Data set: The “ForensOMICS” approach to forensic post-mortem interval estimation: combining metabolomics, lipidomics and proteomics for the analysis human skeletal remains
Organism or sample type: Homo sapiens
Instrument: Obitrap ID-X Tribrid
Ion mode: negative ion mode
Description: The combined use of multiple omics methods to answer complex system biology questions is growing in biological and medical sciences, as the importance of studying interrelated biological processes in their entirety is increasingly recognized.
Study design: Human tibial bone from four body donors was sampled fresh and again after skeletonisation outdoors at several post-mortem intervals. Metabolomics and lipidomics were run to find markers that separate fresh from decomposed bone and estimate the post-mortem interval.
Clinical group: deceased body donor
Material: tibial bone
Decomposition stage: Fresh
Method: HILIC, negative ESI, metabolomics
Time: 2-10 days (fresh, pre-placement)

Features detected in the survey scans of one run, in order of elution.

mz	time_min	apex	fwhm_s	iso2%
564.818	12.73	3.8e4	16	-
512.876	12.73	3.6e4	16	-
458.861	12.73	3.5e4	21	-
526.848	12.73	3.3e4	19	-
580.863	12.73	2.9e4	16	-
690.764	12.73	2.9e4	6	-
945.645	12.74	1.1e5	11	-
442.892	12.74	1.1e5	19	-
409.289	12.74	4.3e4	15	-
358.859	12.74	4.0e4	19	-
600.373	12.74	3.6e4	20	-
1049.796	12.74	3.4e4	9	93
441.279	12.74	3.3e4	16	-
958.715	12.74	3.0e4	8	-
832.563	12.74	2.9e4	8	-
910.679	12.75	1.3e5	15	-
708.824	12.75	6.5e4	16	-
648.368	12.75	6.3e4	16	-
656.882	12.75	4.2e4	16	-
468.894	12.75	3.0e4	18	-
500.849	12.76	4.5e4	18	-
700.794	12.76	3.1e4	15	-
645.852	12.76	2.9e4	4	-
588.895	12.77	7.6e4	19	-
494.833	12.77	5.6e4	19	-
636.821	12.77	4.7e4	17	-
570.841	12.77	4.2e4	19	-
462.877	12.77	3.3e4	21	-
440.284	12.77	3.2e4	12	-
359.261	12.87	5.1e4	9	-
945.645	13.02	1.0e5	13	29
980.674	13.02	8.9e4	48	-
754.547	13.02	5.7e4	20	-
895.652	13.02	4.9e4	13	-
992.637	13.02	3.7e4	9	-
917.674	13.02	3.7e4	4	-
916.669	13.02	3.5e4	13	-
991.636	13.02	3.2e4	9	-
440.284	13.04	3.8e4	20	-
894.649	13.05	6.9e4	13	-
560.883	13.07	3.3e4	20	-
724.869	13.07	3.0e4	16	-
466.300	13.12	3.1e4	21	-
873.607	13.15	6.8e4	19	-
981.674	13.15	5.6e4	25	-
751.407	13.15	3.0e4	21	-
1093.844	13.16	5.2e4	17	-
681.505	13.16	4.3e4	20	-
798.591	13.16	4.0e4	15	-
1033.683	13.16	3.1e4	18	-
1091.843	13.17	7.2e4	17	-
987.692	13.17	7.1e4	18	39
958.715	13.17	3.3e4	14	-
483.326	13.18	1.2e5	21	-
937.699	13.18	4.8e4	18	-
795.591	13.20	1.1e5	20	-
1149.875	13.20	3.8e4	14	-
832.563	13.20	3.8e4	20	-
1094.844	13.20	3.7e4	10	-
631.344	13.20	3.5e4	11	-
825.584	13.20	4.9e4	17	-
377.242	13.20	3.0e4	22	-
936.696	13.21	5.9e4	18	-
1050.798	13.21	5.5e4	18	47
650.366	13.21	3.9e4	7	-
1092.845	13.22	5.8e4	17	-
1109.853	13.22	3.0e4	17	-
822.610	13.22	3.0e4	20	-
1049.796	13.24	6.4e4	17	-
874.610	13.24	4.7e4	18	-
826.586	13.24	3.5e4	20	-
1026.688	13.24	3.3e4	13	-
873.700	13.29	2.9e4	22	-
989.695	13.42	3.7e4	22	-
1069.730	13.45	3.3e4	36	-
913.677	13.46	4.3e4	23	-
912.678	13.57	1.0e5	25	-
608.319	13.57	2.9e4	20	-
937.699	13.59	5.5e4	25	-
1034.683	13.60	2.9e4	25	-
938.699	13.63	3.5e4	19	-
936.696	13.64	6.4e4	25	-
1033.683	13.67	3.7e4	20	-
958.715	13.69	3.0e4	22	-
987.692	13.70	9.5e4	25	-
688.389	13.70	3.9e4	8	-
1078.836	13.78	4.5e4	30	-
980.759	13.93	7.7e4	59	-
1112.855	13.96	3.3e4	31	-
1077.833	13.98	6.6e4	39	-
979.757	14.01	1.3e5	61	-
981.759	14.02	3.4e4	27	-
875.609	14.02	2.9e4	22	-
989.789	14.06	1.0e5	61	-
1055.773	14.12	4.7e4	50	-
1119.880	14.17	8.7e4	77	-
1111.854	14.18	3.5e4	54	-
990.790	14.24	4.1e4	61	-
1121.884	14.26	4.8e4	71	-
1056.775	14.27	4.5e4	7	-
1109.853	14.39	5.0e4	75	-
1120.883	14.40	7.1e4	75	-
1030.836	14.75	2.9e4	8	-
